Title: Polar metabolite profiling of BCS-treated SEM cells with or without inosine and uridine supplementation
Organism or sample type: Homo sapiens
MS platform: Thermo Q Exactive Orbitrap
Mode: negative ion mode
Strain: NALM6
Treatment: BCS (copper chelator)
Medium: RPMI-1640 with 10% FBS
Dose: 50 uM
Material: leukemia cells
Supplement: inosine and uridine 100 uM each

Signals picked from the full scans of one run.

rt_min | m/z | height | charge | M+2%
12.48 | 365.053 | 4.8e4 | - | -
12.48 | 359.025 | 4.3e4 | - | -
12.48 | 178.016 | 4.1e4 | - | -
12.50 | 641.933 | 1.1e5 | - | -
12.50 | 585.076 | 8.3e4 | - | -
12.50 | 356.026 | 8.2e4 | - | -
12.50 | 175.019 | 5.7e4 | - | -
12.50 | 113.037 | 5.2e4 | - | -
12.50 | 403.052 | 5.2e4 | - | -
12.50 | 365.009 | 5.1e4 | - | -
12.50 | 463.053 | 3.6e4 | - | -
12.52 | 349.041 | 1.2e6 | 1 | 5
12.52 | 89.024 | 9.4e5 | - | -
12.52 | 391.033 | 8.8e5 | - | -
12.52 | 345.058 | 2.6e5 | - | -
12.52 | 493.064 | 8.3e4 | - | -
12.52 | 175.033 | 8.1e4 | - | -
12.52 | 171.031 | 7.5e4 | - | -
12.52 | 398.017 | 6.4e4 | - | -
12.52 | 288.987 | 5.6e4 | - | -
12.52 | 480.070 | 5.0e4 | - | -
12.54 | 390.037 | 2.2e5 | - | -
12.54 | 503.981 | 2.2e5 | - | -
12.54 | 187.997 | 1.1e5 | - | -
12.54 | 559.097 | 1.0e5 | - | -
12.54 | 210.042 | 5.0e4 | - | -
12.56 | 449.038 | 9.3e4 | - | -
12.56 | 424.054 | 8.5e4 | - | -
12.56 | 393.067 | 3.6e4 | - | -
12.58 | 96.960 | 1.0e6 | - | -
12.58 | 289.020 | 5.5e5 | 1 | -
12.58 | 205.160 | 9.4e4 | - | -
12.58 | 469.083 | 4.6e4 | - | -
12.58 | 565.050 | 4.2e4 | - | -
12.60 | 159.031 | 3.7e5 | - | -
12.60 | 406.043 | 4.5e4 | - | -
12.60 | 417.048 | 4.3e4 | - | -
12.60 | 211.002 | 4.2e4 | - | -
12.60 | 201.982 | 4.0e4 | - | -
12.60 | 219.042 | 3.9e4 | - | -
12.60 | 135.021 | 3.9e4 | - | -
12.62 | 128.037 | 1.8e6 | - | -
12.62 | 258.025 | 1.1e5 | - | -
12.62 | 405.068 | 7.8e4 | - | -
12.62 | 340.204 | 4.3e4 | - | -
12.62 | 178.052 | 4.2e4 | - | -
12.64 | 231.015 | 3.7e5 | 1 | -
12.64 | 169.015 | 3.6e5 | - | -
12.64 | 335.026 | 1.2e5 | - | -
12.64 | 153.021 | 8.9e4 | - | -
12.64 | 202.984 | 8.1e4 | - | -
12.64 | 170.996 | 5.5e4 | - | -
12.66 | 426.937 | 5.2e5 | - | -
12.66 | 245.030 | 4.3e5 | - | -
12.66 | 187.026 | 2.2e5 | - | -
12.66 | 208.977 | 1.4e5 | - | -
12.66 | 231.955 | 1.1e5 | - | -
12.66 | 347.043 | 1.1e5 | - | -
12.66 | 350.034 | 8.7e4 | - | -
12.66 | 199.026 | 8.0e4 | - | -
12.66 | 286.971 | 7.9e4 | - | -
12.66 | 313.997 | 6.8e4 | - | -
12.66 | 186.042 | 5.9e4 | - | -
12.66 | 289.057 | 5.3e4 | - | -
12.66 | 154.965 | 3.8e4 | - | -
12.66 | 373.041 | 3.7e4 | - | -
12.68 | 303.036 | 5.2e5 | 1 | -
12.68 | 157.015 | 3.9e5 | - | -
12.68 | 139.005 | 1.6e5 | - | -
12.68 | 203.021 | 7.5e4 | - | -
12.68 | 243.015 | 6.5e4 | - | -
12.68 | 346.998 | 5.1e4 | - | -
12.68 | 365.975 | 4.7e4 | - | -
12.68 | 288.975 | 4.7e4 | - | -
12.68 | 184.962 | 4.5e4 | - | -
12.70 | 379.032 | 7.5e5 | 1 | -
12.70 | 219.015 | 3.0e5 | - | -
12.70 | 231.051 | 2.0e5 | - | -
12.70 | 229.036 | 9.5e4 | - | -
12.70 | 210.987 | 6.4e4 | - | -
12.70 | 504.984 | 6.1e4 | - | -
12.70 | 95.014 | 6.1e4 | - | -
12.70 | 198.017 | 5.9e4 | - | -
12.72 | 369.008 | 1.2e5 | - | -
12.72 | 375.038 | 8.0e4 | - | -
12.72 | 241.036 | 6.8e4 | - | -
12.72 | 450.999 | 6.7e4 | - | -
12.72 | 490.874 | 5.2e4 | - | -
12.72 | 86.758 | 4.7e4 | - | -
12.72 | 316.031 | 4.4e4 | - | -
12.72 | 213.079 | 4.4e4 | - | -
12.72 | 426.070 | 3.1e4 | - | -
12.74 | 124.989 | 5.0e5 | - | -
12.74 | 285.025 | 2.7e5 | - | -
12.74 | 378.037 | 2.0e5 | - | -
12.74 | 185.010 | 2.0e5 | - | -
12.74 | 73.029 | 1.6e5 | - | -
12.74 | 301.020 | 1.0e5 | - | -
12.74 | 235.010 | 1.0e5 | - | -
12.74 | 255.015 | 9.4e4 | - | -
